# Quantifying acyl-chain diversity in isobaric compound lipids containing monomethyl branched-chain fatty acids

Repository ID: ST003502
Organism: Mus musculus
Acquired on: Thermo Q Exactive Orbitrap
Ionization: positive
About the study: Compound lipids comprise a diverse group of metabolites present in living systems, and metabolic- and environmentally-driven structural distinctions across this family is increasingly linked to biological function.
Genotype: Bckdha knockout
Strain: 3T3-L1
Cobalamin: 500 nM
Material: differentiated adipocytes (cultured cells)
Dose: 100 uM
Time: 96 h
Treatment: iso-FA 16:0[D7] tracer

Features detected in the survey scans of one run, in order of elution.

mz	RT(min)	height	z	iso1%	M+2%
834.754	28.54	3.2e5	-	-	-
391.311	28.54	3.1e5	-	-	-
915.908	28.57	6.3e5	1	64	20
673.589	28.59	7.6e5	1	50	-
391.263	28.68	3.3e5	-	-	-
822.754	28.73	2.0e6	1	60	-
820.738	28.73	1.7e6	1	55	-
848.770	28.73	1.7e6	1	55	-
829.797	28.73	1.1e6	1	48	-
846.754	28.73	6.9e5	1	63	-
857.829	28.73	6.7e5	-	-	-
818.723	28.73	6.0e5	1	57	-
794.722	28.73	5.6e5	1	47	-
831.811	28.73	5.4e5	1	52	-
827.782	28.73	5.3e5	1	56	-
855.814	28.73	5.2e5	1	58	-
874.786	28.73	4.3e5	1	73	-
796.738	28.73	3.7e5	1	47	-
792.707	28.73	3.5e5	1	63	-
934.880	28.77	1.8e6	1	64	25
850.784	28.82	3.2e6	1	59	25
824.768	28.82	2.5e6	1	49	16
829.797	28.82	2.1e6	1	58	-
857.829	28.82	1.6e6	1	54	23
876.801	28.82	1.6e6	1	56	-
846.754	28.82	1.6e6	1	56	-
818.723	28.82	1.4e6	1	59	-
794.722	28.82	1.2e6	1	49	-
827.782	28.82	1.2e6	1	59	-
831.812	28.82	1.1e6	1	47	15
855.814	28.82	1.1e6	1	65	-
663.453	28.82	9.4e5	1	49	12
874.785	28.82	9.2e5	1	68	-
792.707	28.82	8.2e5	1	58	-
796.738	28.82	7.1e5	1	52	-
836.841	28.82	5.5e5	1	56	-
834.754	28.82	5.4e5	1	53	-
801.766	28.82	5.0e5	1	47	-
838.856	28.82	4.6e5	1	44	-
883.845	28.82	4.4e5	1	73	-
836.770	28.82	4.3e5	1	62	-
862.785	28.82	4.2e5	1	55	-
904.831	28.82	4.1e5	1	63	-
864.873	28.82	3.5e5	1	61	-
902.817	28.82	3.5e5	1	76	-
549.488	28.82	3.4e5	1	43	-
827.710	28.82	3.2e5	1	58	-
864.800	28.82	3.2e5	1	61	-
908.864	28.84	1.8e6	1	61	20
369.351	28.87	2.2e6	1	29	4
888.853	28.87	5.2e5	1	80	43
391.311	28.90	3.3e5	1	28	-
899.913	28.92	3.1e5	1	65	-
824.768	28.92	1.6e6	-	-	-
857.829	28.92	9.9e5	-	-	-
878.814	28.92	6.0e5	1	54	-
832.815	28.92	3.9e5	-	-	-
828.786	28.92	3.6e5	-	-	-
859.840	28.92	3.5e5	-	-	-
834.827	28.96	2.7e6	1	60	23
391.311	28.96	3.3e5	1	29	-
824.769	29.01	3.0e6	1	55	16
848.770	29.01	2.9e6	1	60	-
820.739	29.01	2.8e6	1	58	-
829.798	29.01	1.7e6	1	64	-
876.801	29.01	1.7e6	1	63	-
857.829	29.01	1.6e6	1	61	-
831.812	29.01	1.3e6	1	55	-
846.754	29.01	1.1e6	1	62	-
878.814	29.01	1.1e6	1	60	-
855.813	29.01	1.0e6	1	61	-
827.782	29.01	1.0e6	1	49	-
818.723	29.01	8.5e5	1	62	-
794.722	29.01	8.3e5	1	49	-
874.786	29.01	7.7e5	1	68	-
796.738	29.01	6.1e5	1	53	-
792.707	29.01	6.0e5	1	52	-
883.845	29.01	5.0e5	1	57	-
838.857	29.01	5.0e5	1	62	-
904.831	29.01	4.5e5	1	71	-
885.859	29.01	4.4e5	-	-	-
834.755	29.01	4.4e5	1	53	-
862.784	29.01	4.1e5	1	66	-
864.800	29.01	4.0e5	1	41	-
864.873	29.01	4.0e5	1	55	-
836.772	29.01	3.7e5	1	58	-
801.766	29.01	3.5e5	1	56	-
906.845	29.01	3.4e5	1	65	-
902.817	29.01	3.4e5	1	89	-
855.742	29.01	3.2e5	1	60	-
827.711	29.01	3.2e5	1	58	-
822.754	29.09	2.5e6	1	51	-
820.739	29.09	2.1e6	1	53	-
848.770	29.09	2.0e6	1	59	-
850.785	29.09	1.8e6	1	55	25
824.769	29.09	1.3e6	1	55	15
829.798	29.09	1.1e6	1	57	-
857.829	29.09	8.8e5	1	57	23
876.801	29.09	8.2e5	1	58	-
846.754	29.09	7.8e5	1	62	-
855.813	29.09	6.8e5	1	54	-
818.723	29.09	6.7e5	1	59	-
794.722	29.09	6.0e5	1	59	-
831.812	29.09	6.0e5	1	47	15
874.786	29.09	4.9e5	1	67	-
792.707	29.09	4.8e5	1	53	-
796.738	29.09	3.5e5	1	53	-
928.918	29.10	4.3e5	1	61	24
822.754	29.14	2.8e6	1	55	-
848.770	29.14	2.2e6	1	58	-
820.739	29.14	2.2e6	1	59	-
850.785	29.14	2.1e6	-	-	-
824.769	29.14	1.5e6	1	53	16
829.798	29.14	1.3e6	1	52	-
846.754	29.14	1.0e6	1	51	-
857.829	29.14	9.3e5	-	-	-
818.723	29.14	8.0e5	1	57	-
794.723	29.14	7.0e5	1	51	-
855.814	29.14	6.6e5	1	66	-
877.805	29.14	5.6e5	1	86	-
792.707	29.14	5.3e5	1	46	-
874.786	29.14	5.0e5	1	65	-
828.787	29.14	4.4e5	-	-	-
796.738	29.14	4.1e5	-	-	-
832.816	29.14	3.6e5	-	-	-
836.841	29.14	3.4e5	1	55	-
883.845	29.14	3.3e5	-	-	-
834.754	29.14	3.2e5	1	55	-
892.869	29.21	4.8e5	1	66	24
988.926	29.25	4.5e5	1	81	-
822.754	29.27	1.4e6	-	-	-
846.754	29.27	4.4e5	1	69	-
818.723	29.28	3.6e5	1	55	-
831.812	29.28	3.3e5	-	-	-
823.758	29.29	7.1e5	-	-	-
821.742	29.29	5.8e5	-	-	-
969.955	29.29	3.6e5	1	78	-
827.782	29.29	3.4e5	1	64	-
830.802	29.29	3.2e5	-	-	-
822.754	29.32	1.8e6	1	59	-
820.739	29.32	1.5e6	1	51	-
848.770	29.32	1.4e6	1	60	-
850.785	29.32	1.2e6	1	50	27
824.769	29.32	9.1e5	1	48	18
829.798	29.32	8.0e5	1	52	-
846.754	29.32	6.1e5	1	64	-
876.801	29.32	5.9e5	1	61	-
818.723	29.32	5.8e5	1	47	-
857.829	29.32	5.4e5	1	63	-
794.722	29.32	5.0e5	1	44	-
831.812	29.32	4.9e5	1	41	-
827.783	29.32	4.7e5	1	59	-
855.814	29.32	3.8e5	1	68	-
874.785	29.32	3.7e5	1	65	-
792.707	29.32	3.6e5	1	55	-
866.853	29.38	4.7e5	-	-	-
593.587	29.38	3.5e5	1	44	-
822.754	29.42	2.8e6	1	51	-
848.770	29.42	2.2e6	1	57	-
820.738	29.42	2.1e6	1	57	-
850.785	29.42	1.8e6	1	56	26
829.798	29.42	1.3e6	1	51	-
824.768	29.42	1.3e6	1	55	19
876.801	29.42	9.3e5	1	60	-
857.829	29.42	8.6e5	1	55	25
846.754	29.42	8.3e5	1	66	-
818.723	29.42	7.1e5	1	65	-
855.813	29.42	7.0e5	1	55	-
827.782	29.42	6.9e5	1	62	-
831.812	29.42	6.7e5	1	53	16
794.722	29.42	6.6e5	1	61	-
792.707	29.42	5.1e5	1	47	-
874.785	29.42	5.1e5	1	65	-
796.737	29.42	3.9e5	1	47	-
943.939	29.44	4.2e5	1	71	25
858.833	29.51	3.3e5	-	-	-
849.773	29.53	8.6e5	-	-	-
829.798	29.53	8.3e5	-	-	-
821.742	29.53	8.2e5	-	-	-
846.754	29.53	5.9e5	-	-	-
818.723	29.53	4.9e5	-	-	-
855.814	29.53	4.6e5	-	-	-
822.754	29.55	1.8e6	1	61	-
850.785	29.55	1.5e6	1	55	25
848.770	29.55	1.4e6	-	-	-
820.739	29.55	1.4e6	-	-	-
962.911	29.55	1.3e6	1	62	23
824.768	29.55	1.2e6	1	43	18
876.801	29.55	7.6e5	1	58	-
857.829	29.55	7.5e5	1	51	27
830.802	29.55	5.4e5	-	-	-
831.812	29.55	5.2e5	1	53	17
827.783	29.55	4.9e5	1	60	-
874.786	29.55	4.7e5	1	59	-
794.722	29.55	4.3e5	1	58	-
878.815	29.55	4.1e5	1	53	-
847.758	29.55	3.8e5	-	-	-
819.726	29.55	3.1e5	-	-	-
850.785	29.65	9.2e5	-	-	-
825.773	29.65	3.6e5	-	-	-
